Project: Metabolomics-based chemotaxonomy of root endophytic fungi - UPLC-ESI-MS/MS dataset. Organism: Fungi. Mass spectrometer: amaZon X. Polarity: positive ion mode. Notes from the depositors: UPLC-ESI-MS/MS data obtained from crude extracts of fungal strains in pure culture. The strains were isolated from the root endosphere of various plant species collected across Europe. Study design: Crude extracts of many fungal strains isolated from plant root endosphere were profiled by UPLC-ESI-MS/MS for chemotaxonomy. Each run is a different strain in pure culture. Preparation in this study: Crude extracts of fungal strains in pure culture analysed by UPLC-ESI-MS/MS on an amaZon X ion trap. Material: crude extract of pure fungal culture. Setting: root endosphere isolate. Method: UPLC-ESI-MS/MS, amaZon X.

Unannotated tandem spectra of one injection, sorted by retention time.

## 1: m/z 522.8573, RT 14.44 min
#Peak m/z | I
188.2094 | 4
255.2302 | 6
268.2774 | 5
270.2969 | 100
270.8112 | 9
271.2444 | 11
279.0533 | 4
283.2462 | 4
300.3287 | 7
312.2092 | 4
366.9595 | 5
395.3272 | 4
417.1783 | 5
419.0219 | 6
419.2149 | 5
431.2635 | 4
481.0722 | 13
500.0863 | 7
503.4251 | 8
503.7787 | 6
504.2545 | 16
507.6794 | 4

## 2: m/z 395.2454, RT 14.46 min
#Peak m/z | I
134.1574 | 100
135.1668 | 40
169.0167 | 36
171.0889 | 34
250.1616 | 38
251.1286 | 49
252.1678 | 34
268.1252 | 59
269.2016 | 82
270.1243 | 93
311.1646 | 62
323.1096 | 37
323.3211 | 47
335.2953 | 38
364.2727 | 52
365.3368 | 43
366.4139 | 57
375.3220 | 52
376.3389 | 87
377.0515 | 82
377.2651 | 45
378.2063 | 44

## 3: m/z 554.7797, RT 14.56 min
#Peak m/z | I
270.1929 | 3
282.2590 | 8
283.2105 | 4
298.2930 | 100
299.2943 | 22
300.2424 | 17
301.2211 | 6
536.5072 | 7
537.5150 | 4

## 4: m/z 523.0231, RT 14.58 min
#Peak m/z | I
151.0605 | 35
239.1292 | 28
255.1202 | 16
270.3200 | 65
271.2057 | 15
275.3174 | 23
282.2254 | 15
293.1911 | 15
297.1099 | 54
298.2922 | 64
299.2623 | 28
373.9478 | 19
407.3623 | 18
434.2406 | 17
465.0571 | 26
465.3578 | 100
501.1063 | 30
502.1307 | 22
503.1286 | 38
504.4179 | 32
505.3241 | 40
506.2734 | 24

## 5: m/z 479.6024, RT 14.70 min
#Peak m/z | I
139.1685 | 9
142.1155 | 10
147.0842 | 6
197.0434 | 100
198.2249 | 11
221.9910 | 9
232.8970 | 9
270.2033 | 8
282.0537 | 11
350.3365 | 6
360.2664 | 7
420.3906 | 11
429.4816 | 16
435.2431 | 12
456.4611 | 7
457.2803 | 7
459.0891 | 20
459.2779 | 7
460.6605 | 9
461.2761 | 19
462.1998 | 11
462.5003 | 7

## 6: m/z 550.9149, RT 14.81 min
#Peak m/z | I
227.0727 | 5
283.1093 | 7
287.0884 | 3
295.1443 | 3
296.3274 | 4
298.3555 | 100
299.2993 | 24
392.2703 | 4
434.3250 | 3
438.2730 | 8
450.3066 | 3
489.3563 | 6
491.2668 | 10
492.4012 | 7
505.2521 | 11
531.5043 | 5
532.4183 | 16
533.3501 | 14
534.3433 | 7
534.7568 | 7
535.3677 | 75
540.8049 | 5

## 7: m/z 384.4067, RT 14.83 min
#Peak m/z | I
216.0297 | 38
217.0592 | 6
230.0717 | 6
244.0688 | 15
245.0381 | 2
258.0711 | 15
270.0759 | 3
272.0464 | 4
282.0836 | 3
296.1209 | 6
300.0999 | 7
366.1365 | 100
367.1205 | 26

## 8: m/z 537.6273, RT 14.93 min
#Peak m/z | I
182.1468 | 3
193.0219 | 2
197.0509 | 11
198.0137 | 4
213.0726 | 12
255.1102 | 100
256.1075 | 10
270.1156 | 3
282.0842 | 4
315.2093 | 2
448.3033 | 2
463.3656 | 2
491.2784 | 15
518.3701 | 3
520.3772 | 3
526.8655 | 3
527.2134 | 3

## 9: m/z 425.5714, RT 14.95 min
#Peak m/z | I
157.1155 | 16
200.0908 | 77
215.0847 | 17
245.1781 | 20
255.0464 | 23
269.2061 | 20
273.3118 | 20
282.2946 | 16
299.2188 | 47
308.2766 | 40
327.2552 | 74
343.2324 | 18
365.1696 | 26
379.2718 | 17
380.3856 | 23
381.2089 | 18
392.2902 | 61
393.3135 | 22
401.0555 | 17
406.2607 | 41
406.8802 | 23
407.2084 | 100

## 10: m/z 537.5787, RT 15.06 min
#Peak m/z | I
197.0694 | 10
213.0151 | 8
252.2015 | 3
253.0512 | 4
255.0965 | 100
256.1262 | 13
297.1810 | 3
441.1302 | 3
451.3969 | 2
475.1021 | 3
479.3649 | 5
497.2705 | 15
502.4631 | 2
519.2645 | 8
520.2607 | 3

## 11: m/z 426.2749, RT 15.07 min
#Peak m/z | I
154.0896 | 17
200.0288 | 49
280.3082 | 21
292.3170 | 18
294.2635 | 36
308.3184 | 74
309.2864 | 18
327.2274 | 20
332.2521 | 22
334.3019 | 14
348.3655 | 23
350.2652 | 54
351.2978 | 17
354.0759 | 12
368.3844 | 50
376.3666 | 19
390.3868 | 26
392.3542 | 100
393.3199 | 31
394.3442 | 28
395.3050 | 16
408.3103 | 24

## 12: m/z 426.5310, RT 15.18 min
#Peak m/z | I
154.1826 | 12
173.0548 | 12
174.0817 | 11
199.9530 | 9
200.1338 | 10
200.9941 | 31
201.9804 | 100
255.0960 | 8
271.1543 | 7
308.3123 | 24
309.2567 | 12
326.2688 | 14
327.2057 | 44
332.3757 | 8
350.4279 | 11
368.3800 | 10
380.2120 | 9
390.2217 | 7
392.3699 | 17
407.2291 | 37
408.3378 | 30
409.1503 | 14

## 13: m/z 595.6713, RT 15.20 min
#Peak m/z | I
213.0936 | 4
255.1246 | 31
256.1368 | 5
271.0885 | 19
272.0527 | 3
313.1416 | 100
314.1477 | 13

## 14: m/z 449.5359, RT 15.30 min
#Peak m/z | I
130.0908 | 3
157.0148 | 4
172.0394 | 10
200.0316 | 100
201.0885 | 11
202.0398 | 4

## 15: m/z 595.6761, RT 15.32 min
#Peak m/z | I
212.9896 | 3
255.1080 | 31
256.0851 | 6
271.0841 | 20
313.1471 | 100
314.1459 | 13
524.2725 | 2
576.3397 | 2

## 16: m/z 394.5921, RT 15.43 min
#Peak m/z | I
115.0965 | 2
134.0941 | 100
135.0586 | 6
282.1896 | 6
308.2287 | 3
322.2335 | 19
323.2607 | 38
324.2186 | 8

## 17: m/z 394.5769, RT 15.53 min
#Peak m/z | I
134.0854 | 100
171.0789 | 7
199.1365 | 7
211.0719 | 9
213.0756 | 3
251.0788 | 9
252.1683 | 4
253.1968 | 5
265.1641 | 4
267.1870 | 15
268.1549 | 75
269.1344 | 33
270.1396 | 6
282.1602 | 5
295.1951 | 4
308.1901 | 12
309.2438 | 9
322.2086 | 26
323.2433 | 42
324.2250 | 8
335.2375 | 12
336.2084 | 9

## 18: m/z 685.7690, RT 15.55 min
#Peak m/z | I
229.0221 | 11
340.3347 | 14
345.1134 | 14
351.3035 | 15
371.1781 | 17
405.1650 | 100
412.1788 | 11
442.8969 | 19
453.2719 | 13
515.2589 | 61
515.6555 | 13
548.4906 | 11
615.2828 | 28
616.3820 | 10
616.6156 | 18
617.3351 | 14
618.3342 | 18
640.8969 | 19
649.3398 | 12
652.3968 | 17
680.3967 | 21
683.3752 | 25

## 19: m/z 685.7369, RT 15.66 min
#Peak m/z | I
243.0778 | 26
301.3030 | 25
347.1111 | 87
388.2097 | 35
403.1654 | 27
428.9916 | 65
429.1859 | 66
513.2821 | 26
515.4076 | 67
557.3846 | 23
563.3346 | 25
611.2361 | 57
611.4200 | 31
612.2663 | 29
615.4432 | 100
616.4042 | 35
638.4945 | 25
640.2275 | 57
651.2835 | 76
665.6501 | 30
669.2806 | 23
683.3250 | 33

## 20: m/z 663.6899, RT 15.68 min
#Peak m/z | I
337.1762 | 2
377.2250 | 3
489.2768 | 3
495.2579 | 33
496.2353 | 18
497.2338 | 5
549.2746 | 3
551.2500 | 82
552.2084 | 39
552.5885 | 3
607.2661 | 100
608.2578 | 29

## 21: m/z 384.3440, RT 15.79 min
#Peak m/z | I
216.0199 | 42
217.0645 | 6
230.0688 | 7
244.0401 | 17
258.0855 | 12
259.0615 | 2
272.0863 | 5
296.0784 | 7
297.0415 | 2
300.0530 | 6
366.1642 | 100
367.1467 | 25

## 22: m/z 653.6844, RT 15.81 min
#Peak m/z | I
313.1413 | 47
314.2281 | 12
317.1609 | 94
318.1428 | 23
319.1705 | 19
321.1595 | 5
329.1814 | 19
371.1721 | 100
372.2625 | 26
373.2035 | 48
374.2227 | 15
398.1931 | 5
425.3327 | 7
441.1469 | 5
485.3228 | 11
499.1738 | 5
500.1388 | 5
513.1548 | 6
527.0970 | 5
554.3344 | 7
555.2885 | 5
635.5165 | 9

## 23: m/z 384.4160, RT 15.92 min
#Peak m/z | I
216.0562 | 39
217.0195 | 8
230.0651 | 8
244.0707 | 14
245.0416 | 2
258.0792 | 13
259.0742 | 2
270.1023 | 3
272.0401 | 5
282.0318 | 3
296.1006 | 7
297.0972 | 2
300.0969 | 4
366.1584 | 100
367.1316 | 21

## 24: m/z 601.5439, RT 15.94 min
#Peak m/z | I
305.1782 | 3
311.1744 | 9
323.2549 | 3
349.1170 | 100
350.1714 | 17
415.2239 | 4
459.3374 | 10
471.2874 | 4
471.5591 | 3
527.5400 | 5
545.4220 | 10
547.2505 | 4
550.1471 | 3
555.4477 | 3
556.3031 | 3
561.3890 | 6
565.0671 | 7
581.9910 | 4
582.2433 | 5
585.3562 | 3
591.9601 | 5
599.2688 | 19

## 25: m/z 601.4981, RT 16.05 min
#Peak m/z | I
265.1252 | 8
319.0492 | 9
337.1794 | 5
349.0956 | 62
350.1600 | 16
351.2644 | 6
409.3230 | 6
414.3554 | 4
415.2512 | 6
421.0879 | 5
459.3187 | 5
518.2402 | 4
529.3752 | 6
540.2107 | 5
545.3440 | 5
557.2930 | 8
563.2914 | 6
582.2717 | 8
583.4022 | 5
584.2514 | 5
585.4729 | 6
599.3566 | 100

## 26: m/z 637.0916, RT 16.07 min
#Peak m/z | I
237.1063 | 4
255.0525 | 5
295.1759 | 19
297.1205 | 17
313.0419 | 7
353.1580 | 6
355.1674 | 42
356.2207 | 8
519.3687 | 22
520.3602 | 13
553.1257 | 6
577.3551 | 100
578.4391 | 27
579.4113 | 8
599.3499 | 8
601.4380 | 6
604.4044 | 5
617.4642 | 7
618.3208 | 9
619.4943 | 6
620.2418 | 6
635.4492 | 58

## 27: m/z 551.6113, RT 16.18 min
#Peak m/z | I
161.0197 | 10
250.2790 | 10
254.0844 | 10
306.3670 | 11
310.1786 | 12
315.1617 | 13
323.2361 | 100
324.2234 | 13
369.2406 | 11
378.3883 | 15
380.2613 | 12
382.2717 | 11
395.2449 | 16
418.9913 | 20
465.2898 | 18
476.3648 | 22
506.1716 | 11
509.1926 | 11
532.4924 | 18
532.9249 | 34
533.3173 | 71
534.4349 | 16

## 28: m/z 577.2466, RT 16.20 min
#Peak m/z | I
196.0157 | 7
233.2358 | 6
293.0532 | 7
295.1900 | 18
384.1469 | 6
393.0729 | 28
405.4227 | 5
408.2713 | 6
414.4212 | 8
447.2364 | 7
503.3162 | 6
531.3521 | 7
535.3316 | 42
536.2794 | 10
544.4974 | 7
557.2016 | 12
557.5209 | 8
558.3607 | 20
559.2991 | 9
560.3440 | 8
573.1498 | 6
575.3190 | 100

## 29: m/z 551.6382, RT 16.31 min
#Peak m/z | I
253.0040 | 44
255.2906 | 22
269.2045 | 22
271.1498 | 41
284.1089 | 30
287.1332 | 19
295.1917 | 53
297.1156 | 25
323.2608 | 100
338.1160 | 18
365.2721 | 21
437.0529 | 22
465.1992 | 23
466.0336 | 23
508.1199 | 36
509.3032 | 61
510.2844 | 49
530.3143 | 26
532.3000 | 61
532.9512 | 19
533.3743 | 64
534.4696 | 96

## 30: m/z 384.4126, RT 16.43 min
#Peak m/z | I
204.0558 | 2
216.0075 | 35
217.0291 | 4
230.0681 | 7
244.0785 | 13
245.0609 | 3
258.0818 | 10
270.0758 | 4
272.0872 | 6
282.0548 | 3
296.0849 | 7
300.0738 | 4
366.1575 | 100
367.1695 | 29

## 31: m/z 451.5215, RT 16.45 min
#Peak m/z | I
130.0866 | 5
167.1430 | 9
172.0844 | 6
198.0580 | 9
200.0708 | 100
202.1129 | 7
239.1004 | 30
256.1729 | 13
284.2502 | 13
298.1986 | 6
340.2617 | 6
390.3658 | 6
391.2752 | 6
392.4070 | 8
401.2878 | 13
407.1949 | 10
419.9662 | 6
422.3406 | 8
432.3536 | 7
434.2311 | 10
435.1596 | 23
436.2330 | 6

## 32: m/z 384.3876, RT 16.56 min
#Peak m/z | I
216.0192 | 33
216.9992 | 8
230.0634 | 5
244.0397 | 16
245.0322 | 2
258.0540 | 10
259.0334 | 2
272.0678 | 7
282.0848 | 3
296.0483 | 9
300.0378 | 5
366.1516 | 100
367.1378 | 22

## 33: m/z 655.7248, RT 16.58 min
#Peak m/z | I
196.1566 | 7
313.0754 | 6
317.1561 | 100
318.2116 | 17
319.1718 | 42
321.1926 | 59
329.1443 | 5
371.2404 | 12
372.2221 | 10
373.1886 | 46
374.1737 | 12
375.2534 | 13
376.1974 | 10
377.2330 | 28
531.3081 | 7
562.2408 | 5
591.3538 | 6
592.4642 | 11
621.3267 | 8
636.3571 | 9
638.2272 | 7
653.4777 | 6

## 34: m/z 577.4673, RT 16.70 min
#Peak m/z | I
215.0218 | 7
239.1032 | 10
285.2735 | 8
295.1664 | 8
319.2314 | 8
326.2087 | 12
333.1163 | 9
342.2572 | 7
393.0501 | 12
403.1149 | 8
463.3007 | 7
503.4295 | 7
530.1238 | 9
545.5510 | 7
557.6861 | 14
558.4856 | 19
558.8398 | 7
559.3185 | 17
560.2383 | 15
561.4022 | 18
575.3164 | 100
575.9282 | 7

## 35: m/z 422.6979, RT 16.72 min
#Peak m/z | I
134.0799 | 27
135.0421 | 4
148.0788 | 15
195.0741 | 9
196.1174 | 2
239.1205 | 3
296.2058 | 8
297.2344 | 2
322.2420 | 8
323.1933 | 3
336.2145 | 100
337.2374 | 47
338.2472 | 6
350.2153 | 11
351.2656 | 5
364.2813 | 2
376.9598 | 4
377.2696 | 5
378.1738 | 3
404.2365 | 3

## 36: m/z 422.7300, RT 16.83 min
#Peak m/z | I
134.1346 | 14
148.0570 | 12
149.0746 | 3
162.1202 | 2
195.1038 | 6
296.2024 | 5
322.1844 | 8
323.2853 | 6
336.2326 | 100
337.2353 | 36
338.1518 | 4
338.3610 | 2
350.2054 | 8
351.2297 | 8
352.2846 | 2
364.2751 | 3
377.1866 | 6
378.2318 | 3

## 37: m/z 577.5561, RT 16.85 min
#Peak m/z | I
234.9303 | 44
282.3001 | 30
323.1595 | 34
325.2572 | 31
393.0878 | 28
394.2163 | 24
405.1189 | 37
434.0847 | 26
446.9298 | 23
472.2727 | 29
474.2977 | 29
492.3655 | 30
540.5045 | 57
548.3644 | 23
552.9623 | 28
558.3815 | 46
559.3524 | 55
559.5570 | 23
560.3253 | 53
561.2429 | 32
561.4879 | 31
575.3468 | 100

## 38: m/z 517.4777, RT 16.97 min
#Peak m/z | I
149.0699 | 34
163.0418 | 27
178.0197 | 26
219.0467 | 37
243.9279 | 42
245.9693 | 27
247.1119 | 25
255.2699 | 44
294.2181 | 39
349.2258 | 63
388.2042 | 48
389.2079 | 30
401.2405 | 26
406.1724 | 53
454.2611 | 25
462.3805 | 43
467.3506 | 58
473.2454 | 85
498.3522 | 35
499.3406 | 100
500.3072 | 69
501.2995 | 46

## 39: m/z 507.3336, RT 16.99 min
#Peak m/z | I
151.1505 | 37
163.0334 | 29
233.2550 | 33
246.1783 | 61
273.2606 | 29
282.2332 | 32
319.1613 | 32
350.3085 | 32
357.3629 | 29
363.1548 | 42
380.3345 | 31
381.0672 | 74
399.3203 | 34
421.1514 | 47
427.3828 | 34
447.1378 | 28
455.4162 | 100
457.3743 | 44
461.2187 | 38
489.3457 | 58
491.3338 | 37
505.2986 | 66

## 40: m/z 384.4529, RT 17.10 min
#Peak m/z | I
216.0131 | 35
217.0491 | 5
230.0071 | 6
244.0672 | 13
245.0618 | 3
258.0728 | 16
270.0795 | 3
272.0779 | 4
282.0590 | 2
296.0490 | 8
300.0633 | 6
366.1651 | 100
367.1450 | 21
368.0855 | 3

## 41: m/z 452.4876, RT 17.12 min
#Peak m/z | I
133.0813 | 64
137.1430 | 52
147.1067 | 43
149.1048 | 48
152.1103 | 31
173.1133 | 35
178.1150 | 100
190.1116 | 59
203.1175 | 39
204.1102 | 36
215.0464 | 53
231.2219 | 42
239.0428 | 64
248.2240 | 85
316.2022 | 66
329.2513 | 33
370.2455 | 31
378.3644 | 31
396.3448 | 38
401.3646 | 37
434.9941 | 52
435.3717 | 60

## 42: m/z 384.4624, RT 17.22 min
#Peak m/z | I
216.0361 | 41
217.0359 | 5
230.0777 | 5
231.0335 | 2
244.0935 | 13
245.1146 | 2
258.0834 | 13
270.0575 | 3
272.0856 | 4
282.0823 | 5
296.0770 | 6
300.0968 | 5
366.1432 | 100
367.1432 | 23

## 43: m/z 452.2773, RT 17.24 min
#Peak m/z | I
134.0980 | 30
135.0534 | 10
190.1011 | 59
191.1451 | 14
192.2263 | 10
210.0273 | 18
239.0872 | 28
248.1842 | 10
306.1916 | 56
308.3072 | 10
322.2464 | 100
323.2900 | 27
338.2404 | 20
378.4113 | 9
379.2388 | 13
380.3420 | 11
394.3812 | 15
421.7719 | 10
432.3910 | 11
435.0602 | 9
435.3058 | 18
450.3736 | 30

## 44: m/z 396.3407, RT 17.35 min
#Peak m/z | I
130.1156 | 67
131.1566 | 4
134.1660 | 16
135.0122 | 3
144.1203 | 3
195.0054 | 3
212.1467 | 3
284.3453 | 11
285.1523 | 3
302.1041 | 3
311.1450 | 9
323.2463 | 13
331.0529 | 3
340.3651 | 100
341.3185 | 22
348.1479 | 4
349.1668 | 4
353.9286 | 3
377.2106 | 18
377.8756 | 3
379.2407 | 4
394.2370 | 6

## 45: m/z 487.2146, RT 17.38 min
#Peak m/z | I
158.9929 | 8
161.0302 | 11
163.0394 | 12
177.1320 | 10
272.2720 | 11
283.2322 | 19
305.0772 | 39
306.1558 | 10
312.2670 | 10
315.1906 | 15
367.2034 | 10
399.3218 | 12
435.3871 | 10
437.3849 | 8
445.0421 | 100
445.4403 | 10
446.1114 | 29
447.0456 | 65
468.3516 | 18
470.2724 | 10
471.3318 | 19
485.3593 | 12

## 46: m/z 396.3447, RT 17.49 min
#Peak m/z | I
130.1713 | 40
134.0947 | 100
251.1577 | 22
256.3128 | 18
269.1031 | 18
272.0844 | 17
283.1780 | 17
293.2866 | 18
311.1117 | 60
312.1675 | 18
322.3648 | 18
323.1738 | 66
340.2840 | 49
341.3333 | 19
348.7727 | 20
351.3034 | 20
351.7743 | 17
354.2407 | 21
372.2549 | 34
374.4414 | 21
377.1855 | 39
378.2640 | 65

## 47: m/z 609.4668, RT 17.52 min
#Peak m/z | I
225.1777 | 7
268.9577 | 19
269.9038 | 8
285.0182 | 12
352.2745 | 7
354.9916 | 100
355.9093 | 25
373.2317 | 7
380.2146 | 8
410.2513 | 8
454.2164 | 9
463.2177 | 7
480.1306 | 8
497.1079 | 7
525.4630 | 8
574.5151 | 7
577.5989 | 13
590.3287 | 13
591.2627 | 38
591.5049 | 16
592.4293 | 21
593.1115 | 7

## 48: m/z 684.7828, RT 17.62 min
#Peak m/z | I
268.8539 | 8
269.9258 | 2
284.9201 | 2
324.9271 | 2
355.0093 | 19
356.0363 | 6
357.0492 | 2
358.9006 | 6
359.8207 | 3
360.3761 | 4
374.4440 | 2
374.9539 | 2
393.1332 | 2
428.9954 | 100
430.0078 | 35
430.9880 | 15

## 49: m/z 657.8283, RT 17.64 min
#Peak m/z | I
319.1857 | 100
320.1543 | 18
321.1983 | 7
339.2203 | 4
375.2082 | 56
376.2478 | 10
377.1597 | 2
611.4239 | 2
622.1727 | 2
655.4600 | 2

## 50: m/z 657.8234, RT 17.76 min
#Peak m/z | I
319.1917 | 100
320.1557 | 17
337.1157 | 3
339.2432 | 3
345.1842 | 3
375.1685 | 63
376.2538 | 18
379.2717 | 2
407.3344 | 2
431.9352 | 2
489.2795 | 2
531.3976 | 2
551.3543 | 3
574.8358 | 2
577.6783 | 3
593.3831 | 8
615.3445 | 3
619.5845 | 2
638.1804 | 3
638.3890 | 2
640.9907 | 3
648.8732 | 2

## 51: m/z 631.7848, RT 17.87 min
#Peak m/z | I
281.3092 | 3
282.1864 | 4
313.1661 | 2
319.1746 | 86
320.2099 | 15
335.2758 | 2
375.2089 | 100
376.2061 | 12
463.7133 | 3
483.0716 | 3
531.2988 | 3
567.1799 | 3
578.7406 | 3
591.3219 | 3
597.3572 | 5
601.1781 | 2
613.4124 | 2
614.3112 | 6
614.6666 | 4
615.2165 | 6
615.4865 | 6
616.4715 | 3

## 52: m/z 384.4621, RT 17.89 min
#Peak m/z | I
203.9841 | 2
216.0314 | 40
217.0335 | 6
229.9930 | 8
244.0767 | 14
245.1098 | 3
256.0619 | 2
258.0556 | 12
270.0781 | 4
272.1270 | 6
282.0803 | 4
296.0728 | 6
300.0284 | 3
366.1418 | 100
367.1407 | 24

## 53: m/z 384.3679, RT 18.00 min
#Peak m/z | I
215.9966 | 39
217.0390 | 5
230.0643 | 9
244.0720 | 15
245.0554 | 2
258.0782 | 9
272.0176 | 4
282.0383 | 3
284.0743 | 8
285.0935 | 3
296.0653 | 5
300.0740 | 5
366.1601 | 100
367.1509 | 20

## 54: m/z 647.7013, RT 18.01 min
#Peak m/z | I
234.9747 | 16
273.0943 | 5
291.0630 | 11
310.9677 | 4
329.0801 | 18
337.1634 | 5
347.0648 | 25
385.1720 | 38
423.1756 | 4
441.2450 | 100
442.2415 | 19
443.0965 | 4
536.3196 | 4
591.2872 | 70
592.3219 | 30
593.2604 | 4
601.3630 | 6
604.9164 | 5
628.4753 | 11
629.5042 | 7
630.0656 | 4
630.3267 | 6

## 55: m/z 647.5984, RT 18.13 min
#Peak m/z | I
235.0418 | 9
291.0977 | 11
329.0757 | 13
330.1906 | 5
347.1096 | 19
348.0729 | 8
367.1580 | 6
385.1369 | 30
386.2044 | 5
387.1245 | 5
441.2097 | 100
442.2366 | 36
479.2459 | 7
535.2125 | 9
591.3021 | 54
592.2380 | 21
625.2394 | 5
627.2733 | 5
628.5443 | 12
629.0450 | 7
629.4221 | 8
630.5762 | 5

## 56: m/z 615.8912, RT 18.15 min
#Peak m/z | I
247.1481 | 8
261.1511 | 9
303.2602 | 8
335.2482 | 10
337.1937 | 15
339.2662 | 8
379.2798 | 9
399.3127 | 8
491.3023 | 7
503.2697 | 8
505.3154 | 22
506.3463 | 12
523.3950 | 30
524.3416 | 10
531.3464 | 10
541.4574 | 8
542.3994 | 8
561.3610 | 8
579.4801 | 11
597.4180 | 100
598.4022 | 48
599.3129 | 6

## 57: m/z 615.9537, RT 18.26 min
#Peak m/z | I
331.1642 | 10
335.1933 | 17
337.2122 | 13
339.2075 | 14
357.2689 | 7
379.3864 | 8
389.3630 | 7
415.2694 | 8
431.3108 | 7
461.3726 | 9
503.2768 | 18
505.4895 | 8
517.3213 | 9
523.3848 | 26
524.3555 | 14
531.4313 | 11
543.4340 | 7
546.3020 | 6
569.4933 | 7
580.3994 | 7
597.3760 | 100
598.3661 | 42

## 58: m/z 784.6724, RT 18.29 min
#Peak m/z | I
352.2406 | 15
499.4057 | 14
519.3981 | 11
573.6788 | 14
584.3660 | 11
599.4054 | 100
600.4150 | 38
629.0536 | 13
700.8990 | 12
703.3658 | 12
705.2247 | 14
719.6014 | 11
723.5217 | 12
727.6136 | 10
737.6379 | 12
738.3704 | 14
739.1176 | 16
764.6913 | 12
766.6381 | 11
773.7050 | 26
781.8345 | 11
782.5160 | 12

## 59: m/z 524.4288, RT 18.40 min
#Peak m/z | I
419.0681 | 15
420.0858 | 7
443.9851 | 10
465.0938 | 79
466.0822 | 43
467.0377 | 9
482.8506 | 7
483.9405 | 8
484.8939 | 11
485.4907 | 8
499.8175 | 7
500.3061 | 15
500.9841 | 81
501.4968 | 100
501.7709 | 74
501.9823 | 59
502.3641 | 90
502.7930 | 80
503.0985 | 57
503.5594 | 52
503.9357 | 27
504.2861 | 17

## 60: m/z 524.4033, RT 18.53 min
#Peak m/z | I
419.1098 | 14
420.0751 | 8
465.0821 | 81
466.0594 | 47
477.9111 | 9
483.0966 | 9
484.1382 | 7
484.5372 | 9
485.3629 | 9
499.9887 | 8
500.3351 | 11
501.0352 | 100
501.5388 | 86
501.8606 | 94
502.2788 | 86
502.6976 | 69
503.0359 | 46
503.4030 | 38
503.8802 | 38
504.3027 | 25
504.6017 | 17
505.8010 | 7

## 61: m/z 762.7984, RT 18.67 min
#Peak m/z | I
313.1905 | 17
494.7578 | 18
550.7025 | 30
551.6617 | 21
552.6981 | 100
560.7407 | 17
569.9202 | 27
574.7073 | 18
595.8536 | 19
639.2770 | 23
646.3608 | 17
646.5939 | 20
656.6984 | 20
658.7220 | 17
661.8243 | 17
683.9584 | 23
692.9911 | 19
694.4594 | 32
704.3828 | 22
709.9771 | 26
715.5532 | 22
744.1647 | 24

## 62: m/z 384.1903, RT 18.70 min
#Peak m/z | I
215.9629 | 39
216.9883 | 3
230.0390 | 7
244.0358 | 12
258.0545 | 12
272.0479 | 6
282.0100 | 5
284.0661 | 11
295.9879 | 8
300.0571 | 10
301.1374 | 3
338.0217 | 3
340.9470 | 3
352.2410 | 3
356.6803 | 3
361.9988 | 3
365.7010 | 3
366.1232 | 100
367.1219 | 34
368.9301 | 2
370.1498 | 3
372.0073 | 4

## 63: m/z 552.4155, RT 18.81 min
#Peak m/z | I
359.8338 | 20
361.8145 | 100
362.9023 | 22
433.9967 | 18
453.1796 | 29
454.1887 | 17
455.1195 | 26
489.2599 | 17
490.6725 | 18
491.0717 | 22
491.5294 | 17
492.0751 | 16
492.4291 | 20
492.7058 | 21
494.4013 | 18
494.9272 | 20
504.8441 | 17
522.8210 | 25
523.3558 | 35
524.2037 | 16
534.2284 | 17
534.5724 | 15
